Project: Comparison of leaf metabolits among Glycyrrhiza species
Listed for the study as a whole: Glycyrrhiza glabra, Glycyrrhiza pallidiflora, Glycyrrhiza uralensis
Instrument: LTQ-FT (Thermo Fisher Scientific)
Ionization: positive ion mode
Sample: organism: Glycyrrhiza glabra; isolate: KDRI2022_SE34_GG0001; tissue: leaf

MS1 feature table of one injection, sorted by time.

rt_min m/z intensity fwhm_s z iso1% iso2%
44.64 775.425 1.5e5 24 - - -
44.71 866.486 2.3e5 10 1 66 23
44.74 425.233 6.1e5 17 1 35 5
44.76 442.259 6.9e5 17 1 31 4
44.76 339.123 4.4e5 9 1 32 -
44.76 383.222 1.5e5 15 1 23 -
44.81 339.124 1.9e5 6 - - -
44.84 484.270 2.1e5 8 - - -
44.89 369.133 5.1e5 28 1 25 4
44.89 1123.679 1.8e5 80 - - -
44.92 484.270 3.3e5 8 1 28 -
44.96 532.348 6.3e5 13 1 37 -
44.96 489.225 3.9e5 15 1 32 4
44.96 1051.619 2.4e5 10 1 71 24
44.96 449.233 1.5e5 9 1 35 -
44.99 537.304 4.8e5 15 1 42 4
45.04 367.227 9.0e5 11 1 22 2
45.04 341.139 4.5e5 26 1 22 -
45.04 667.291 2.5e5 42 - - -
45.04 367.218 1.9e5 11 1 22 -
45.18 484.270 7.7e5 5 1 29 3
45.25 484.270 6.7e5 6 1 34 1
45.36 425.196 1.2e6 8 1 30 4
45.36 425.184 2.8e5 8 1 29 -
45.36 425.191 1.8e5 8 1 36 27
45.39 342.178 1.9e5 11 1 9 -
45.39 273.112 1.6e5 8 1 15 -
45.41 341.175 5.3e5 13 1 34 3
45.41 397.227 4.6e5 15 1 22 3
45.43 397.238 1.9e6 15 1 25 3
45.43 383.224 4.1e5 5 1 19 4
45.47 315.159 3.4e5 7 1 23 -
45.50 383.222 9.0e5 11 1 27 4
45.50 465.301 4.6e5 11 1 41 5
45.52 398.243 3.5e5 5 1 1 -
45.52 451.285 2.4e5 8 1 29 -
45.52 383.212 1.5e5 11 1 25 6
45.54 315.159 3.2e5 7 1 2 -
45.61 659.431 1.5e5 8 1 37 10
45.63 442.259 5.7e5 9 1 32 -
